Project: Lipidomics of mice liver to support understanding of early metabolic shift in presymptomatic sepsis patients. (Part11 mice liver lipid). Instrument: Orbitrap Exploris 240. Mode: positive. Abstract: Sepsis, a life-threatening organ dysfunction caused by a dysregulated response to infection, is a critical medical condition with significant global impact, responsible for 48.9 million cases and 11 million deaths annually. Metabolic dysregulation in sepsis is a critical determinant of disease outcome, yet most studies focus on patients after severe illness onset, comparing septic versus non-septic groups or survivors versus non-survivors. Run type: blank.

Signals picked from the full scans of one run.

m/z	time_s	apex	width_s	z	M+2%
732.446	1128	5.0e4	15	-	-
624.138	1128	8.8e4	18	-	-
554.427	1128	6.6e4	135	-	-
876.638	1128	5.1e4	6	-	-
703.215	1128	4.7e4	13	-	-
1101.315	1129	7.7e4	60	-	-
756.556	1129	5.8e4	5	-	-
1159.356	1129	5.2e4	15	-	-
687.505	1130	1.4e5	4	-	-
801.587	1130	7.5e4	16	-	-
691.506	1130	7.1e4	9	-	-
624.236	1130	6.8e4	130	-	-
675.507	1130	6.6e4	16	-	-
876.531	1130	5.9e4	37	-	-
608.386	1130	5.1e4	11	-	-
541.450	1130	5.4e4	18	-	-
837.618	1131	6.5e4	13	-	-
659.480	1131	6.3e4	16	-	-
797.585	1131	5.4e4	5	-	-
1043.772	1131	5.1e4	5	-	-
427.846	1131	4.8e4	5	-	-
769.563	1132	6.2e4	8	-	-
576.535	1132	6.1e4	31	-	-
298.347	1132	5.1e4	12	-	-
565.855	1132	4.9e4	4	-	-
763.562	1132	1.1e5	7	-	-
746.560	1132	8.0e4	30	-	-
762.561	1132	7.9e4	9	-	-
206.894	1132	7.4e4	196	-	-
585.109	1132	6.3e4	7	-	-
983.715	1132	6.2e4	4	-	-
557.348	1132	6.1e4	15	-	-
551.345	1132	5.6e4	13	-	-
412.853	1132	5.5e4	7	-	-
237.083	1132	4.8e4	8	-	-
623.803	1133	8.9e4	9	-	-
682.514	1133	7.9e4	23	-	-
953.376	1133	6.9e4	5	-	-
1008.730	1133	6.7e4	15	-	-
699.516	1133	6.5e4	6	-	-
734.046	1133	5.6e4	7	-	-
776.234	1133	5.5e4	5	-	-
1014.752	1133	5.2e4	10	-	-
721.538	1133	5.1e4	6	-	-
861.632	1134	8.6e4	5	-	-
624.471	1134	6.8e4	9	-	-
744.653	1134	6.8e4	38	-	-
785.576	1134	6.7e4	7	-	-
770.062	1134	6.3e4	8	-	-
704.779	1134	6.2e4	14	-	-
991.734	1134	8.1e4	14	-	-
573.359	1134	7.2e4	9	-	-
740.884	1134	5.9e4	7	-	-
422.882	1134	5.5e4	5	-	-
568.348	1135	5.6e4	16	-	-
305.912	1135	5.3e4	4	-	-
798.928	1135	5.0e4	13	-	-
830.611	1136	8.1e4	4	-	-
792.578	1136	7.5e4	5	-	-
914.347	1136	6.8e4	7	-	-
777.235	1136	6.1e4	4	3	-
608.385	1136	5.5e4	45	-	-
285.154	1136	5.0e4	3	-	-
765.574	1136	1.0e5	134	-	-
543.842	1136	7.9e4	24	-	-
1091.743	1136	7.3e4	5	-	-
787.076	1136	7.3e4	17	-	-
920.668	1136	6.9e4	4	-	-
498.452	1136	6.7e4	134	-	-
549.918	1136	5.9e4	5	-	-
934.029	1136	5.7e4	9	-	-
573.852	1136	5.4e4	7	-	-
888.651	1136	5.1e4	5	-	-
458.332	1136	5.1e4	4	-	-
979.764	1136	5.1e4	31	-	-
788.681	1136	4.9e4	5	-	-
331.248	1137	1.6e5	329	-	-
764.894	1137	9.4e4	5	-	-
806.594	1137	8.4e4	17	-	-
491.309	1137	6.1e4	22	-	-
578.939	1137	5.5e4	26	-	-
953.581	1137	5.1e4	25	-	-
702.215	1137	4.8e4	11	-	-
817.609	1138	1.5e5	38	-	-
774.564	1138	1.5e5	20	1	-
459.362	1138	1.3e5	119	-	-
695.522	1138	8.2e4	20	-	-
279.159	1138	7.0e4	31	-	-
876.639	1138	6.9e4	8	-	-
767.065	1138	6.7e4	7	2	-
587.868	1138	6.0e4	5	-	-
559.424	1138	5.6e4	4	-	-
836.623	1139	1.0e5	32	-	-
933.693	1139	7.1e4	22	-	-
801.587	1139	7.0e4	6	-	-
762.821	1139	6.5e4	13	-	-
876.531	1139	5.8e4	18	-	-
583.879	1139	5.1e4	3	-	-
311.929	1139	4.7e4	7	-	-
760.548	1139	1.0e5	5	-	-
748.049	1139	9.5e4	5	-	-
927.689	1139	9.3e4	70	-	-
776.572	1139	8.4e4	14	-	-
412.853	1139	5.4e4	7	-	-
335.869	1139	5.2e4	8	-	-
300.202	1139	5.0e4	32	-	-
712.523	1139	4.8e4	5	-	-
757.556	1140	8.1e4	12	-	-
363.311	1140	5.5e4	14	-	-
343.132	1140	4.7e4	7	-	-
762.561	1141	1.0e5	7	-	-
604.456	1141	7.1e4	9	-	-
1041.633	1141	4.9e4	12	-	-
895.333	1141	8.8e4	48	-	-
740.885	1141	5.9e4	7	-	-
927.189	1142	1.1e5	30	-	-
788.578	1142	9.0e4	20	-	-
755.554	1142	7.8e4	5	-	-
1071.792	1142	7.3e4	24	-	-
776.473	1142	7.2e4	163	-	-
953.041	1142	6.1e4	8	-	-
425.364	1142	6.0e4	53	-	-
700.519	1142	5.8e4	9	-	-
413.266	1142	5.4e4	10	-	-
436.261	1142	5.3e4	11	-	-
972.389	1143	8.2e4	18	-	-
769.567	1143	6.9e4	3	-	-
301.147	1143	6.1e4	8	-	-
865.529	1143	4.7e4	8	-	-
660.489	1143	1.5e5	30	-	-
791.588	1143	1.0e5	43	-	-
777.234	1143	9.9e4	9	-	-
823.606	1143	6.8e4	5	-	-
406.389	1143	5.6e4	22	-	-
208.891	1143	4.6e4	14	-	-
750.556	1144	1.5e5	17	-	-
1007.724	1144	1.2e5	36	-	-
833.606	1144	7.5e4	13	-	-
385.179	1144	6.1e4	13	-	-
327.008	1144	6.0e4	90	-	-
738.042	1144	5.7e4	6	-	-
475.415	1144	5.6e4	16	-	-
744.549	1144	5.5e4	5	-	-
806.091	1144	5.4e4	5	-	-
477.302	1144	5.2e4	12	-	-
1091.743	1144	5.1e4	14	-	-
480.426	1144	5.0e4	20	-	-
210.110	1145	8.7e4	105	-	-
675.509	1145	6.7e4	5	-	-
914.679	1145	6.5e4	23	-	-
702.215	1145	6.4e4	7	-	-
741.548	1145	5.9e4	12	-	-
607.959	1145	5.2e4	4	-	-
767.562	1145	1.1e5	6	-	-
799.586	1145	8.3e4	4	-	-
953.375	1145	7.4e4	4	-	-
775.688	1145	7.1e4	26	-	-
767.064	1145	6.6e4	7	-	-
500.379	1145	4.8e4	11	-	-
371.163	1146	1.0e5	155	-	-
983.717	1146	7.7e4	20	-	-
728.535	1146	7.7e4	10	-	-
492.405	1146	6.7e4	126	-	-
861.631	1146	6.6e4	10	-	-
911.665	1146	5.9e4	14	-	-
1100.813	1146	5.7e4	9	1	-
601.472	1146	5.4e4	7	-	-
795.585	1146	5.4e4	6	-	-
732.446	1146	5.2e4	3	-	-
784.574	1146	5.1e4	9	-	-
535.335	1146	5.1e4	6	-	-
765.060	1147	6.8e4	4	-	-
834.617	1147	6.2e4	9	-	-
534.283	1147	6.0e4	113	-	-
298.347	1147	5.4e4	11	-	-
672.527	1147	5.1e4	14	-	-
1158.853	1147	5.0e4	7	-	-
981.595	1147	4.8e4	4	-	-
758.666	1147	1.2e5	141	-	-
772.566	1147	1.1e5	9	-	-
590.551	1147	9.8e4	153	-	-
848.626	1147	6.9e4	14	-	-
956.708	1147	6.7e4	23	-	-
557.348	1147	5.9e4	5	-	-
634.876	1147	5.1e4	5	-	-
353.266	1147	4.9e4	8	-	-
643.820	1148	7.6e4	12	-	-
663.166	1148	7.6e4	24	-	-
786.575	1148	7.1e4	20	-	-
847.617	1148	6.5e4	12	-	-
573.359	1148	5.8e4	18	-	-
992.070	1148	4.7e4	5	-	-
952.706	1149	7.5e4	5	-	-
746.559	1149	7.0e4	13	-	-
1130.335	1149	6.4e4	19	-	-
474.380	1149	6.3e4	16	-	-
792.580	1149	5.6e4	4	-	-
484.348	1149	5.2e4	7	-	-
823.604	1149	5.0e4	3	-	-
760.553	1149	1.1e5	5	-	-
